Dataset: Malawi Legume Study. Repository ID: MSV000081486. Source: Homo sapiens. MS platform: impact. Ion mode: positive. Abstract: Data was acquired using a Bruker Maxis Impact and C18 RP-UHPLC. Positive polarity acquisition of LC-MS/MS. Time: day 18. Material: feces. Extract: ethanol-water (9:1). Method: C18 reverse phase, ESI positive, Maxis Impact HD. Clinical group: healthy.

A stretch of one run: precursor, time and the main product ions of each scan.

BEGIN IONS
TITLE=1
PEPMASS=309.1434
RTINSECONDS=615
226.920 100
140.974 77
196.994 70
90.979 60
243.948 56
152.971 49
251.269 49
172.974 47
240.976 47
213.982 44
220.094 42
263.959 40
END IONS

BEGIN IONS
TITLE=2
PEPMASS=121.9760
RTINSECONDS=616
121.970 100
122.102 15
121.104 5
120.990 4
122.077 4
END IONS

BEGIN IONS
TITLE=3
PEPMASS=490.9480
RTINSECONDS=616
226.950 100
158.969 85
90.979 67
242.293 38
270.316 29
327.073 29
489.431 28
469.010 25
284.809 22
364.740 21
420.802 21
467.994 21
91.984 20
489.324 20
196.948 19
216.929 19
421.229 19
148.974 18
80.953 18
227.955 18
229.015 18
380.262 18
489.292 17
272.275 16
97.082 15
488.366 15
216.956 15
246.807 15
310.845 15
354.978 15
400.961 15
421.194 15
146.978 14
218.078 14
252.968 14
273.961 14
END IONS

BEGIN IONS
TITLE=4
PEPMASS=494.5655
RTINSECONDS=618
494.566 100
226.952 12
158.969 7
90.980 6
270.327 4
362.928 3
124.048 2
180.107 2
243.277 2
469.458 2
187.042 2
325.153 2
279.167 2
190.025 2
492.562 2
290.969 2
426.934 2
492.956 2
87.980 2
190.892 2
454.965 2
326.883 1
273.072 1
309.100 1
191.033 1
319.022 1
436.061 1
222.984 1
242.289 1
349.117 1
356.859 1
463.335 1
490.136 1
END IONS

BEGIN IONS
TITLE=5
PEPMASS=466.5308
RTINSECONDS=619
466.535 100
90.983 12
158.964 6
226.965 5
158.984 4
168.043 4
300.128 4
125.029 4
451.198 3
216.924 3
237.160 3
175.007 3
192.077 3
398.973 3
446.985 3
104.016 3
159.122 3
265.081 3
265.964 3
174.945 3
405.236 3
146.996 2
170.963 2
212.242 2
397.413 2
455.126 2
148.014 2
224.240 2
205.040 2
221.104 2
464.994 2
END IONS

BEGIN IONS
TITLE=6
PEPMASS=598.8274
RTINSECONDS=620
226.954 100
158.966 42
362.924 40
294.935 38
430.911 17
90.979 13
216.924 13
362.860 12
200.956 12
312.326 11
190.981 9
325.891 8
596.591 8
451.282 8
329.244 7
419.171 7
234.967 7
237.018 7
256.952 7
227.919 7
308.109 7
470.867 6
511.027 6
190.924 6
135.004 6
156.951 6
205.083 6
394.271 6
396.888 6
101.075 5
158.944 5
228.958 5
408.937 5
595.416 5
595.496 5
596.414 5
END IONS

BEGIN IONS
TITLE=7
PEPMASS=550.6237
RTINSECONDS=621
550.627 100
298.346 7
345.232 5
226.951 5
179.132 3
140.980 3
548.627 3
491.407 2
176.975 2
471.033 2
547.568 2
313.024 2
216.926 2
208.957 2
232.986 2
242.284 2
310.286 2
319.975 2
547.336 2
174.944 2
305.146 2
90.979 2
296.333 2
382.969 2
547.399 2
187.061 2
530.532 2
548.514 2
379.211 2
508.980 2
140.073 1
177.046 1
414.966 1
217.248 1
221.987 1
299.362 1
END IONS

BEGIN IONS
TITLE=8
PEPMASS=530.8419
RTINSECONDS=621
226.952 100
158.967 38
90.982 24
378.100 7
325.207 6
213.137 5
244.969 5
528.975 5
396.930 5
172.004 4
243.986 4
256.957 4
321.113 4
510.988 4
326.878 4
329.211 4
268.931 4
394.901 4
529.273 4
120.989 3
195.963 3
329.020 3
171.003 3
184.888 3
243.725 3
261.012 3
326.942 3
363.175 3
172.993 3
190.915 3
465.986 3
END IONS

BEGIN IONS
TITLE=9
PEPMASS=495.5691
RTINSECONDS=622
495.571 100
226.953 60
158.968 47
90.981 18
430.910 7
362.918 6
148.010 6
443.481 6
294.941 5
243.032 5
190.158 5
226.915 4
493.525 4
456.983 4
493.838 4
162.998 4
138.989 4
146.108 4
183.142 3
290.940 3
358.942 3
249.040 3
252.874 3
258.975 3
327.992 3
415.236 3
227.955 3
187.042 2
493.379 2
END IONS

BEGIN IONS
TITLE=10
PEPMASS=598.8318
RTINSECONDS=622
226.955 100
90.980 33
596.598 16
158.967 11
294.927 11
472.911 9
567.873 9
384.137 9
354.793 8
260.115 8
271.099 8
337.120 7
595.319 7
363.935 7
465.328 7
181.025 7
362.914 6
302.861 6
392.900 6
467.068 6
235.966 6
300.289 6
308.891 6
310.312 6
430.890 5
135.008 5
324.993 5
365.918 5
559.487 5
142.179 5
244.971 5
327.007 5
347.023 5
454.966 5
461.032 5
557.935 5
END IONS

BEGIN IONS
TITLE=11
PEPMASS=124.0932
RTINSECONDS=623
124.090 100
83.064 2
116.979 2
121.970 1
END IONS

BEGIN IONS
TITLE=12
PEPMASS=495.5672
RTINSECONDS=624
495.572 100
226.953 60
90.982 59
158.969 25
362.920 18
314.042 8
242.896 8
314.296 8
101.074 6
492.789 5
271.323 5
317.009 5
492.479 5
197.080 5
492.557 5
350.958 5
99.048 4
272.983 4
401.991 4
326.866 4
312.300 4
359.126 4
425.018 4
472.948 4
294.907 3
158.945 3
313.966 3
356.964 3
357.201 3
430.926 3
453.335 3
493.215 3
END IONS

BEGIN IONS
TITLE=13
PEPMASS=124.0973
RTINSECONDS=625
83.062 100
107.065 46
END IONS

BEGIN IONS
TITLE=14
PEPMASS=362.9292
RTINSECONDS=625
226.954 100
158.967 71
90.982 70
324.166 6
159.974 5
158.938 5
227.949 5
361.184 4
361.144 3
228.947 3
298.308 3
157.026 3
162.045 3
226.899 3
294.933 3
296.069 3
254.990 2
158.813 2
318.044 2
361.240 2
END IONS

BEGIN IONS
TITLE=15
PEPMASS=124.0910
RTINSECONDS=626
124.091 100
83.065 5
92.951 2
107.052 2
82.068 2
84.058 1
END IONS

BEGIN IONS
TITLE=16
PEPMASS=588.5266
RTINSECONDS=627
226.954 100
585.528 49
352.889 44
354.896 42
372.837 39
132.994 37
252.959 35
354.933 30
518.990 29
329.018 26
158.964 25
452.990 25
219.071 24
420.952 24
284.027 23
300.941 23
342.089 23
424.951 23
508.978 23
541.563 23
571.054 23
120.995 21
148.011 21
242.932 21
248.991 21
285.070 21
334.026 21
423.897 21
586.971 21
353.932 20
420.801 20
485.365 20
547.001 20
545.004 19
294.919 18
319.224 18
END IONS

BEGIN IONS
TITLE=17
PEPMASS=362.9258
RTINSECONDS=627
226.955 100
158.967 85
90.982 83
227.937 6
158.935 4
161.025 4
226.901 4
92.985 3
207.178 3
361.210 3
252.027 2
294.943 2
230.933 2
90.952 2
205.090 2
158.914 2
228.939 2
END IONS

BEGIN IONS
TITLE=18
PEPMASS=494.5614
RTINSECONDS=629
494.568 100
226.954 15
158.967 11
90.983 5
226.927 3
221.082 3
424.940 2
453.335 2
230.928 2
328.789 2
362.898 2
429.445 2
81.075 2
82.949 2
313.033 2
326.879 2
378.863 2
382.188 2
491.841 2
430.930 2
128.955 2
358.948 2
424.996 2
477.957 2
270.315 1
338.982 1
491.236 1
258.896 1
289.134 1
87.980 1
362.932 1
219.927 1
252.881 1
491.302 1
END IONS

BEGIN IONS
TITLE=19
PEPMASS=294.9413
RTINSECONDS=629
90.982 100
158.968 77
226.953 35
91.982 5
293.148 4
160.973 3
248.218 3
193.034 3
228.951 3
159.962 3
259.173 3
147.928 2
238.122 2
293.099 2
END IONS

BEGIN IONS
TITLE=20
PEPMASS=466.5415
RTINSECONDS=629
466.538 100
90.982 12
216.908 3
265.109 3
380.992 3
158.963 2
101.075 2
399.122 2
205.113 2
293.963 2
238.907 2
190.973 2
107.976 2
162.991 2
265.967 2
345.054 2
399.210 2
307.800 2
421.125 2
232.967 2
272.316 2
327.954 2
129.937 1
231.106 1
333.995 1
217.004 1
245.036 1
295.965 1
403.019 1
294.945 1
419.002 1
END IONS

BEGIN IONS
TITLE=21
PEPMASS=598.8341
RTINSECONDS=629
226.955 100
158.969 29
90.982 21
362.930 17
294.940 15
430.909 11
596.585 10
226.860 7
394.938 6
465.344 6
326.941 6
298.318 5
445.128 5
397.026 5
239.090 5
529.011 5
190.963 4
226.911 4
329.331 4
258.971 4
364.934 4
298.031 4
390.982 4
423.999 4
138.999 4
160.969 4
162.999 4
228.953 4
460.254 4
532.952 4
578.590 4
597.308 4
291.099 3
296.989 3
362.849 3
433.084 3
END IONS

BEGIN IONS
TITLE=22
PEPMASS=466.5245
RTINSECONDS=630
158.968 100
226.953 84
90.983 53
370.806 23
165.095 21
147.009 20
175.069 18
399.957 17
214.256 16
330.110 16
428.989 16
85.108 16
302.155 16
396.987 16
397.025 16
465.008 16
331.224 15
193.042 14
128.948 13
164.004 13
229.010 13
398.975 13
165.013 12
250.935 12
453.896 12
END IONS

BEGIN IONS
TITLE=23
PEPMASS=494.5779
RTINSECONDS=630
226.953 100
90.981 55
158.967 37
222.987 20
190.975 18
326.875 12
335.989 12
279.998 11
329.011 11
492.219 10
122.982 10
189.977 10
329.365 10
326.848 9
198.964 8
231.097 8
258.130 8
492.483 8
85.108 8
429.003 8
491.333 8
492.854 8
254.033 7
258.004 7
270.315 7
279.125 7
362.905 7
210.989 7
256.971 7
454.334 7
287.954 6
429.336 6
END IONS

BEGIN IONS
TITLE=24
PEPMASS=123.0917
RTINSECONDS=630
82.060 100
END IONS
